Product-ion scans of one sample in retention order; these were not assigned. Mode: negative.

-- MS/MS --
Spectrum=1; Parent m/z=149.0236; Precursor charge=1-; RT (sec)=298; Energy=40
mz        I
-------------------
57.030    100
92.029    96
108.028   91
50.020    82
64.081    80

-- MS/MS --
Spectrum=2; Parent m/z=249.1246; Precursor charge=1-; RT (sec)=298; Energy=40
mz        I
-------------------
112.985   100
119.049   28
249.124   24
217.240   16
59.013    7
118.995   6
228.995   6
139.002   4
145.011   4
71.013    4
113.024   4
154.973   4
61.987    4
128.035   3
180.993   3
116.996   3
192.931   3
135.045   3
180.922   3
87.008    3
144.990   3
85.029    3
160.986   3
147.007   3
94.993    2
180.975   2
75.008    2
165.018   2
185.004   2

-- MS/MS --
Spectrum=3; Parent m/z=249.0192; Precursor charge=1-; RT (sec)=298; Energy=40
mz        I
-------------------
112.985   100
119.049   26
215.977   23
128.036   7
228.996   6
164.998   5
71.013    5
59.013    5
61.988    5
118.995   5
220.925   4
139.001   4
144.991   4
113.025   4
145.011   4
75.008    4
192.928   4
154.974   3
116.995   3
94.994    3
160.986   3
135.046   3
85.029    3
101.020   3
180.974   3
171.078   3
125.005   3
68.995    2
174.920   2
181.052   2
130.994   2
185.006   2

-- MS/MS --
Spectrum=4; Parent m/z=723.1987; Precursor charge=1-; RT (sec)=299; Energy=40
mz        I
-------------------
213.999   100
301.007   21
213.979   9
299.747   6
218.097   6
201.024   5

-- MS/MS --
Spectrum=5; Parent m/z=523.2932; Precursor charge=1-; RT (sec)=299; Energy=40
mz        I
-------------------
523.292   100
134.038   24
373.232   16
149.062   16
300.980   14
134.026   12
162.057   10
135.045   9
145.029   8
361.134   8
231.089   6
292.214   6
137.836   5
65.899    5

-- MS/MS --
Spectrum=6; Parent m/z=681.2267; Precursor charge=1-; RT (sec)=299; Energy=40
mz        I
-------------------
608.577   100
660.839   95
130.146   85
198.179   84
272.715   83
348.047   80
71.987    75

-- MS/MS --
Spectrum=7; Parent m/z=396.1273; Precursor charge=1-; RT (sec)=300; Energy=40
mz        I
-------------------
146.081   100
300.980   62
277.126   57
96.960    46
309.101   41
275.111   26
64.952    21
74.006    21
75.040    16
217.120   15
103.022   13

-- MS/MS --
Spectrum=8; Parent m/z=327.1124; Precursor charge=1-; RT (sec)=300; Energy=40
mz        I
-------------------
327.114   100
59.013    49
101.025   39
71.013    36
89.024    30
146.939   24
161.046   23
96.959    20
102.949   16
300.974   15
85.029    15
250.031   14
134.003   13

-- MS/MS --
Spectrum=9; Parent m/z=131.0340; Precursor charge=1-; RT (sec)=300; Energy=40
mz        I
-------------------
62.430    100
118.953   48
51.973    46
57.189    45
63.409    43
58.858    42
54.512    38

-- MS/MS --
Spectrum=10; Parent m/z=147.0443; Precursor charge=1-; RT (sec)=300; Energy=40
mz        I
-------------------
118.966   100
147.046   59
62.390    49
69.646    38
111.884   36
83.561    35
65.688    34

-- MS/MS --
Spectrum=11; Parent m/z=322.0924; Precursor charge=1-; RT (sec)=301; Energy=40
mz        I
-------------------
322.092   100
278.102   47
214.846   17
214.872   15
296.114   15
149.048   9
269.105   8
301.005   6
228.104   5
255.115   4
66.009    4
67.029    4
134.024   4
229.111   3
295.085   3
292.172   3
313.097   2
238.285   2
52.009    2
50.011    2

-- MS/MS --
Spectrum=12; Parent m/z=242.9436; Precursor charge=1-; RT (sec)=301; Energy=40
mz        I
-------------------
174.955   100
146.960   71
118.965   15
128.996   11
175.063   3
194.989   3
202.999   2
113.061   2
130.994   2
222.984   2

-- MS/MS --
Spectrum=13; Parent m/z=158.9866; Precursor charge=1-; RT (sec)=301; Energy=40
mz        I
-------------------
130.983   100
68.995    38
102.988   34
92.995    29
158.989   20
86.993    10
114.987   10
70.998    7
139.000   6
97.065    6
95.011    5
129.056   4
75.005    3
59.013    3
141.056   3
71.013    3
85.065    3
73.029    2
129.019   2
57.033    2
139.020   2

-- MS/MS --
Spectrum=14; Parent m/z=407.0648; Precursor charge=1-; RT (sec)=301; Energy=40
mz        I
-------------------
407.064   100
213.774   69
157.012   41
135.030   31
213.750   12
300.972   10
74.990    9
242.066   9
156.999   8
301.012   8
260.075   7
145.954   4
280.967   4

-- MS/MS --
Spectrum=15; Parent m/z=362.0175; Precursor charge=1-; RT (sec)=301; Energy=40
mz        I
-------------------
294.030   100
217.241   63
173.973   31
127.967   24
164.072   22
300.994   22
146.961   19
147.046   17
78.959    10
97.090    9
118.966   9
281.976   9
98.864    8
165.076   8
76.916    8

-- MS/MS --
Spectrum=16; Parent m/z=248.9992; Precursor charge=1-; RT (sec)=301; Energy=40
mz        I
-------------------
112.984   100
248.999   26
119.049   23
228.996   8
164.998   7
61.988    7
217.223   7
118.995   6
139.002   6
128.035   5
144.991   5
130.995   5
135.046   5
59.013    5
180.992   4
181.051   4
180.975   4
231.052   4
208.988   4
85.029    4
145.011   4
160.987   4
113.024   3
178.996   3
154.974   3
71.013    3
217.257   3
192.931   3
68.995    3
128.997   3
94.993    2
116.995   2
109.029   2
61.032    2
98.989    2
50.045    2

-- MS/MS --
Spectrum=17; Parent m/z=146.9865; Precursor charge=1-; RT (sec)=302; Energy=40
mz        I
-------------------
118.966   100
62.442    99
89.790    47
122.781   42
116.992   36

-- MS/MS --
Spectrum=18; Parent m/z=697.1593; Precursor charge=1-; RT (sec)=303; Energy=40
mz        I
-------------------
300.991   100
221.600   60
221.579   38
337.252   27
164.349   27
121.353   26
118.653   25
163.062   25

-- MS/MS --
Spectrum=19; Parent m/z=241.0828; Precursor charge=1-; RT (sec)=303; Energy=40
mz        I
-------------------
211.060   100
196.984   84
178.026   82
181.014   53
130.993   42
193.053   42
157.011   38
163.005   37
153.018   33
96.960    31
153.056   28
68.995    25
154.993   25
220.986   23
139.021   20
183.068   20
177.018   19
138.017   18
221.008   17
92.996    17
226.049   16
208.978   15
149.025   15
110.976   15
180.998   15
151.005   14
173.083   14
181.051   14
212.107   14
104.954   14
153.000   13
196.038   13
137.005   13
172.986   13
164.047   12
133.011   12

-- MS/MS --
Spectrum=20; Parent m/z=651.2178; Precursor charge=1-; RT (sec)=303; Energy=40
mz        I
-------------------
214.083   100
214.057   91
300.995   55
651.223   49
134.037   24
160.017   21
205.054   20
175.041   17
190.029   17
193.052   17
108.045   16
165.116   14
223.062   14
101.984   13
223.954   12
217.835   12

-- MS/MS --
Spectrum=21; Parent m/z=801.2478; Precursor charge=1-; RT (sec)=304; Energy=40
mz        I
-------------------
216.066   100
300.979   31
216.041   29
134.038   15
183.916   12
58.014    11

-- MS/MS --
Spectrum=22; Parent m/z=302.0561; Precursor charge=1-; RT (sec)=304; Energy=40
mz        I
-------------------
302.056   100
199.987   77
171.992   32
160.976   25
169.978   10
272.050   9
254.038   9
244.053   7
118.966   7
227.986   6
226.041   4
88.040    4
196.030   4
77.954    3

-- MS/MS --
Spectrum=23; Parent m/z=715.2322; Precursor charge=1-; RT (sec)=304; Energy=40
mz        I
-------------------
213.979   100
214.005   38
301.005   22
300.965   14
475.419   9
159.046   9
220.895   9
632.046   9
219.991   9

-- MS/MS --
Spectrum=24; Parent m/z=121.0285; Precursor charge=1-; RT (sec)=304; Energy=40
mz        I
-------------------
121.028   100
62.401    7
60.835    5
115.797   5
74.468    5
56.111    5
52.478    5
76.702    5
98.362    5

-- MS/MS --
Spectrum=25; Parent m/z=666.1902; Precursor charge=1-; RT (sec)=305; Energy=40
mz        I
-------------------
134.024   100
215.896   55
162.019   27
300.995   15
666.196   7
89.024    6
179.058   6
166.820   5
51.022    5

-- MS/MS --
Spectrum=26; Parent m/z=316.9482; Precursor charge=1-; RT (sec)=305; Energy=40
mz        I
-------------------
112.985   100
213.971   48
213.997   23
300.994   19
180.975   13
120.996   9
169.009   8
192.994   8
149.003   7
128.996   7
233.004   5
213.001   5
111.007   5
248.218   4
136.077   4

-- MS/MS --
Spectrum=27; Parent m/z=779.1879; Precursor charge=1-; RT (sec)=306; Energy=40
mz        I
-------------------
301.007   100
272.091   63
306.083   55
494.163   48
598.072   43
188.223   42
251.027   42
167.179   42

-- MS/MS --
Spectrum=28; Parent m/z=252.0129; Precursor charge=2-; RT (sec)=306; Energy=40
mz        I
-------------------
96.959    100
241.003   49
159.975   46
168.042   27
153.019   21
252.014   11
183.066   11
184.061   8
218.747   7
79.956    7
206.043   7
115.968   3
222.994   3
300.979   2
112.040   2

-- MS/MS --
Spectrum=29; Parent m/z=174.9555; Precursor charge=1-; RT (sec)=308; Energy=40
mz        I
-------------------
146.960   100
118.965   31
174.955   15
160.976   3

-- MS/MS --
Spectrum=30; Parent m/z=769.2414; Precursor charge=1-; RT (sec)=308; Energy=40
mz        I
-------------------
213.779   100
213.806   44
300.992   44
237.839   8
400.143   8

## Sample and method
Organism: Triticum aestivum
Mass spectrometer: Thermo Q Exactive HF-X Orbitrap
Preparation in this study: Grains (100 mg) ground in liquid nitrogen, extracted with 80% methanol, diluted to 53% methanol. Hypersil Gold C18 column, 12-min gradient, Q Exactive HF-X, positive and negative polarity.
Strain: Zhengmai 7698
Method: negative polarity, C18
Extract: 80% methanol
Material: grain
Sample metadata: cultivar: ZM7698
Project: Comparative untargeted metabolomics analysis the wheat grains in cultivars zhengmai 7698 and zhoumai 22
